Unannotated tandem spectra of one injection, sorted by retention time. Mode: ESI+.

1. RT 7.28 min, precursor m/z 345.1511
mz,intensity
64.9566,7
84.9579,57
99.0422,12
109.0760,21
135.0533,48
136.0614,100
140.9568,27
203.8508,21
213.8310,38
219.8616,32
223.8276,16
250.0872,57
259.8334,33
264.8708,24
265.2212,58
282.8781,10
298.8975,6
324.2299,71

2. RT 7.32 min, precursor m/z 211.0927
mz,intensity
77.9843,8
96.9351,100
96.9613,72
96.9790,21
98.9830,72
111.0297,75
120.9536,39
121.9912,41
122.0873,7
122.9685,78
133.0072,22
152.9770,17
182.9298,6

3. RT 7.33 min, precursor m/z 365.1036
mz,intensity
131.9277,22
178.0689,9
200.0450,14
203.0512,74
203.0950,4
203.9447,7
221.0758,25
237.0719,20
272.7915,59
272.8249,11
307.8478,40
331.8329,23
333.2576,100
333.3455,6
346.9521,10

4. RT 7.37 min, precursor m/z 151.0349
mz,intensity
68.9808,100
69.9824,32
92.8981,6
94.9421,14
95.0579,17
98.9512,7
110.9198,14
111.1008,5
135.0279,15

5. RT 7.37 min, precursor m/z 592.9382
mz,intensity
97.0269,58
136.0600,37
164.0552,62
175.0459,40
191.0766,100
191.1187,8
234.1377,19
250.0884,18
326.9799,15
410.3193,49
468.7555,63
471.6609,27
471.6804,10
472.6532,17
504.9324,7
505.6113,17
507.3965,8
513.7003,54
515.5836,52
516.5436,15
530.7541,13
548.1749,18
548.3300,13
549.8949,17
551.1671,11
560.9083,83
563.0675,9
569.4920,19

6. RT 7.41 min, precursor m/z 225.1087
mz,intensity
90.9747,94
91.0153,5
96.0795,100
96.1186,11
113.0745,10
113.9395,56
133.0508,44
133.0690,13
139.9135,7
139.9707,67
147.0008,5
173.8052,7
209.1249,44
209.8746,59
209.9369,5

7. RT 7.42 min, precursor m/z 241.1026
mz,intensity
74.9288,57
84.9595,100
85.0016,7
85.1208,5
113.9624,55
128.9950,50
129.0265,6
133.8317,4
146.1818,21
156.8609,48
156.8868,8
156.9958,31
157.0217,6
172.8586,59
177.9156,17
178.0273,10
183.0851,12
197.7680,10
197.7830,4

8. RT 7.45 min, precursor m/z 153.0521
mz,intensity
72.9362,98
96.9509,100
96.9916,23
113.9391,65
113.9592,10
123.0111,32
143.1486,14

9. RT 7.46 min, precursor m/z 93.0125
mz,intensity
65.0239,15
77.0369,100

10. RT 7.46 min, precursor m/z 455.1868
mz,intensity
242.8411,6
285.0583,6
290.9148,33
311.0163,3
366.0352,14
373.2798,64
373.3580,3
374.7581,3
438.0855,7
438.8351,11
455.1874,100

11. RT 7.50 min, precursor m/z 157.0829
mz,intensity
63.0003,6
70.9571,18
72.0760,6
72.9298,44
72.9863,100
73.9369,18
84.9585,22
93.0569,36
116.9741,66
118.8979,8
130.0628,17

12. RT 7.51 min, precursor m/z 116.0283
mz,intensity
75.0010,69
75.0337,14
75.0602,18
76.9264,100
76.9613,8
76.9722,4
78.0457,10

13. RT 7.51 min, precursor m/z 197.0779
mz,intensity
70.9568,100
70.9930,9
90.0557,8
90.9016,20
106.9532,28
119.0769,14
120.9523,14
138.9612,99
162.7937,6

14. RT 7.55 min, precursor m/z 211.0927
mz,intensity
71.0461,26
96.9598,50
96.9825,8
96.9934,6
111.9683,35
113.9211,17
118.9779,39
122.9673,100
123.0102,5
138.9846,7
152.1422,37
152.9762,70
170.9885,77
189.0989,12
189.1236,4

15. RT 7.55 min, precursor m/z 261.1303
mz,intensity
69.0686,17
79.9132,20
84.9578,79
85.0865,10
131.0456,24
136.0591,11
152.9054,63
170.9892,100
171.0291,8
173.9976,10
174.1729,15
197.8908,15
201.7982,39
205.1355,4
214.8651,43
219.9357,16
227.9657,25
239.2811,12
261.1284,17

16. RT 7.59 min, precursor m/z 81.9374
mz,intensity
65.9639,72
81.9358,100

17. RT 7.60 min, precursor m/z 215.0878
mz,intensity
68.0569,27
76.9536,34
102.0916,36
129.8578,9
129.9419,21
140.9116,100
140.9640,5
173.0794,10

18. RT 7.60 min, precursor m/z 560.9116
mz,intensity
137.0553,9
159.1478,9
232.0767,72
311.7073,7
361.3094,8
362.6935,31
383.9771,37
398.4542,100
427.3200,95
427.3891,6
447.9159,7
496.8015,79
496.8488,18
506.8109,33
508.8788,27
517.7622,12
521.6088,23
525.7194,9

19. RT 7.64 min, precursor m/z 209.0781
mz,intensity
84.9581,91
92.9637,92
96.9355,63
98.0060,7
98.0613,7
128.8434,31
137.8867,96
137.9554,6
150.9114,39
152.9765,13
155.0813,100
164.1040,41
170.9472,67
185.8778,28

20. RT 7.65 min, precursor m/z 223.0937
mz,intensity
65.0354,22
67.0537,87
67.0773,7
67.0909,7
72.0791,72
97.9692,66
120.9326,32
140.8855,21
141.9329,90
141.9851,5
149.0205,85
151.9206,70
156.8880,34
163.9186,29
205.9635,4
207.8792,100
207.9237,9

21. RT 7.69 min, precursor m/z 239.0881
mz,intensity
65.0383,66
65.0604,5
73.0660,9
96.9366,76
96.9677,8
144.9521,15
156.9936,100
172.8623,71
172.9172,5
181.7971,5
192.9736,14
222.0543,17
239.0895,50

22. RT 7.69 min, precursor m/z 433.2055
mz,intensity
136.0601,61
220.9299,34
230.0248,25
290.7995,100
290.8506,7
290.8938,4
303.1462,16
320.0096,17
330.8281,19
330.9977,5
331.3522,15
375.7648,27
380.8164,5
417.1659,5

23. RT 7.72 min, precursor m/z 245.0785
mz,intensity
68.9842,48
84.0806,54
98.9544,45
113.0726,22
144.9150,100
157.0629,83
188.9043,38
210.9211,41
212.9436,21
213.2376,6
215.0890,18
227.0848,27

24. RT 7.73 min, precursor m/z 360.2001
mz,intensity
62.0587,37
80.9460,12
83.9755,5
99.0437,28
112.0513,16
123.0020,4
148.0591,12
159.0263,10
160.0967,16
203.0512,16
220.0814,45
221.0807,14
221.8294,9
223.7617,14
231.0964,25
248.9316,11
260.1131,100
262.9616,26
282.8549,10
300.8232,5
304.2982,7
360.2022,42

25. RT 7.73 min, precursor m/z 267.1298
mz,intensity
76.9266,70
110.9013,88
110.9314,9
136.0617,89
136.1147,5
151.9110,60
151.9470,5
151.9630,4
154.8915,100
174.9356,81
175.0041,18
176.9117,6
177.0114,6
188.9037,90
188.9641,6
196.8326,34
198.9246,36
250.9059,38
256.9383,19
256.9576,8
267.1290,24

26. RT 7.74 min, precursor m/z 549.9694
mz,intensity
97.0279,23
136.0605,100
136.1106,4
137.0610,17
154.0127,24
156.0106,16
257.9632,36
257.9959,5
327.1689,4
348.2769,5
369.7556,23
406.7716,6
409.1892,22
422.7591,66
422.8216,5
433.1551,11
434.8220,21
435.8603,7
469.9352,22
485.8229,10
487.6797,44
494.8299,23
513.9409,26
532.5386,7
532.9138,5
532.9447,4

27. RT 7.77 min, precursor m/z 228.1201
mz,intensity
74.9332,49
84.9586,73
86.0981,100
87.0973,86
97.0990,13
112.0747,79
112.1160,5
116.0693,24
129.0661,37
130.8974,26
135.0787,48
156.1013,33
164.9697,6
182.9319,41
211.0873,32
211.1159,8
228.1187,13

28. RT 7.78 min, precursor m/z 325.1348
mz,intensity
84.9597,64
93.0438,71
93.0858,5
116.9373,7
187.9329,100
188.0085,8
192.8674,11
213.1219,34
230.8926,20
238.2657,4
246.9112,35
269.1085,54
278.8494,21
290.9157,14

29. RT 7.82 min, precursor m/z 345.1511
mz,intensity
84.9609,60
136.0585,21
152.8998,22
177.0614,42
202.1053,67
230.8369,32
234.0443,54
236.8525,10
270.8332,13
272.8229,15
276.9076,59
279.1192,9
282.8785,27
288.9770,12
289.0117,6
289.2086,5
297.7856,38
309.8008,100
309.8717,6
311.8743,32
327.9080,16
327.9478,5

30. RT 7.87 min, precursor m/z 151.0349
mz,intensity
67.0189,15
68.9424,16
68.9810,100
70.9774,11
104.9544,23
110.0077,38
122.9674,9
136.0863,13

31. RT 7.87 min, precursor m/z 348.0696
mz,intensity
84.9584,52
136.0611,100
150.0005,10
154.1103,14
166.8677,25
181.0865,11
217.0576,25
227.9611,12
235.0702,9
250.7825,7
265.8286,54
303.8217,34
303.8549,7
322.7473,31

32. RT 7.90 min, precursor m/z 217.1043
mz,intensity
80.9482,30
84.9596,12
111.0440,37
111.0800,3
136.9317,67
147.9241,9
154.0168,20
156.0686,13
162.1729,6
168.9965,18
198.8884,28
209.9237,11
217.1027,100

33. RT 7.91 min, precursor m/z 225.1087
mz,intensity
84.9586,57
113.9641,85
114.0063,5
119.8730,83
138.0755,12
140.9494,97
154.9733,100
155.0054,7
163.9036,73
174.0899,35
174.1138,5
178.8730,31
184.8793,54
198.1326,91
198.1746,10
208.8201,44

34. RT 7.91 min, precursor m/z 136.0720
mz,intensity
60.9867,86
61.0305,5
64.9761,53
75.0252,44
75.0628,18
81.9359,88
81.9758,11
82.9363,78
82.9688,7
95.0593,38
109.9425,35
118.9234,100
119.0308,27

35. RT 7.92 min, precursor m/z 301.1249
mz,intensity
73.9011,4
84.0817,19
85.0635,14
96.9589,15
120.9363,13
136.0630,11
137.9609,11
188.9162,16
220.8570,11
221.8548,13
245.8621,16
284.8824,25
299.3453,8
301.1222,100

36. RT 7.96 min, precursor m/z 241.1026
mz,intensity
85.0244,12
140.0985,76
149.8973,96
156.9959,34
168.9052,100

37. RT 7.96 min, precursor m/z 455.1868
mz,intensity
186.1626,4
242.8140,3
245.0163,3
245.2204,8
264.8618,32
272.0406,15
309.0549,8
335.1206,7
342.2480,2
361.7664,17
406.4349,4
418.9629,41
419.0042,7
455.1870,100

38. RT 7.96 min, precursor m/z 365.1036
mz,intensity
88.0928,11
88.1059,6
103.1070,9
112.9879,99
113.0353,4
123.1115,12
135.0543,37
175.9187,100
175.9707,6
258.7229,15
283.7924,31
287.3002,14
303.7943,20
309.9483,28
315.2984,78
326.8212,16
329.8017,17

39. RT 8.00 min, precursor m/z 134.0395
mz,intensity
60.9847,36
62.9820,100
63.0142,8
64.9264,45
64.9425,7
76.0051,47
76.0425,5
86.0186,20
92.8984,36
96.0793,19
119.9969,17

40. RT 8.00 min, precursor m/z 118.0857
mz,intensity
60.0743,47
60.9723,75
60.9857,81
61.0087,13
71.9050,17
90.9016,49
92.0497,55
118.0828,100

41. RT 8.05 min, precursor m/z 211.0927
mz,intensity
72.9765,9
84.9578,100
84.9988,7
86.0321,19
96.9587,66
96.9791,9
110.0983,22
138.9607,62
138.9860,10
139.1640,17
139.9616,26
156.1937,19
175.0685,6
211.0928,15

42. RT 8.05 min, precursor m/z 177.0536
mz,intensity
84.9940,51
90.0464,25
91.0514,57
91.0794,5
93.0324,42
118.9198,84
118.9663,5
120.9539,100
121.0310,5
121.1198,16
122.0247,8
131.8781,19
135.9231,58
138.0620,17
149.0203,44

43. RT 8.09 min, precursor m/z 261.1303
mz,intensity
84.0459,3
84.9571,2
85.0458,10
86.0945,13
101.9385,6
113.9622,11
136.0639,15
151.9208,3
152.1515,1
158.8639,15
158.8917,2
167.0645,1
169.0273,3
190.1219,5
198.1061,2
206.0171,1
245.1889,2
261.1291,100

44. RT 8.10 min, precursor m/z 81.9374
mz,intensity
66.2840,3
68.3961,6
79.9412,17
80.1944,3
81.9366,100

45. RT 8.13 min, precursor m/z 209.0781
mz,intensity
84.0421,7
168.0290,9
169.0137,34
180.9253,44
193.0627,100
193.1161,5

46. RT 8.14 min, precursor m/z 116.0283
mz,intensity
60.9874,42
65.0373,44
72.0803,69
72.9858,100
73.0130,91
86.0217,10
102.0808,42

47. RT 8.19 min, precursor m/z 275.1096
mz,intensity
88.9504,82
88.9833,6
92.9969,6
129.8776,33
149.9175,81
149.9707,5
150.9806,100
166.9576,32
177.0257,18
203.8666,60
213.8188,13
242.0957,10
247.0889,60
259.1145,23

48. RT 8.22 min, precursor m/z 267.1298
mz,intensity
82.9439,38
96.9384,36
96.9645,5
96.9791,2
97.9672,36
110.9743,33
138.0266,13
165.0190,38
165.0700,2
181.8726,12
182.9317,22
263.8186,8
267.1311,100

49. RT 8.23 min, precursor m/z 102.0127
mz,intensity
60.9864,100
61.0913,4
62.9820,18
84.9583,22

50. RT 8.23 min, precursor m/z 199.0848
mz,intensity
62.0607,100
72.9371,9
85.0637,55
87.9586,8
96.9601,41
99.0002,8
102.0904,86
113.9621,32
146.1146,42
156.0878,52
156.1404,5

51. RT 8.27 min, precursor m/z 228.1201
mz,intensity
79.0533,44
84.0790,23
84.9588,100
84.9960,5
86.0979,46
102.9686,5
154.8938,25
159.0385,30
164.9216,44
182.9364,16
198.9394,5

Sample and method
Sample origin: Homo sapiens
Acquired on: 6540 Q-TOF LC/MS
This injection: treatment: anti-CD3/CD28 antibodies; time: 16 h; material: MAIT cells (CD161+ TCR Va7.2+), intracellular extract
Project: Metabolomics Workbench ST001653 - GNPS Mucosal-Associated-Invariant-T (MAIT) cells stimulated with IL-12/IL-12, anti-CD3/CD28 or both for 16 hours
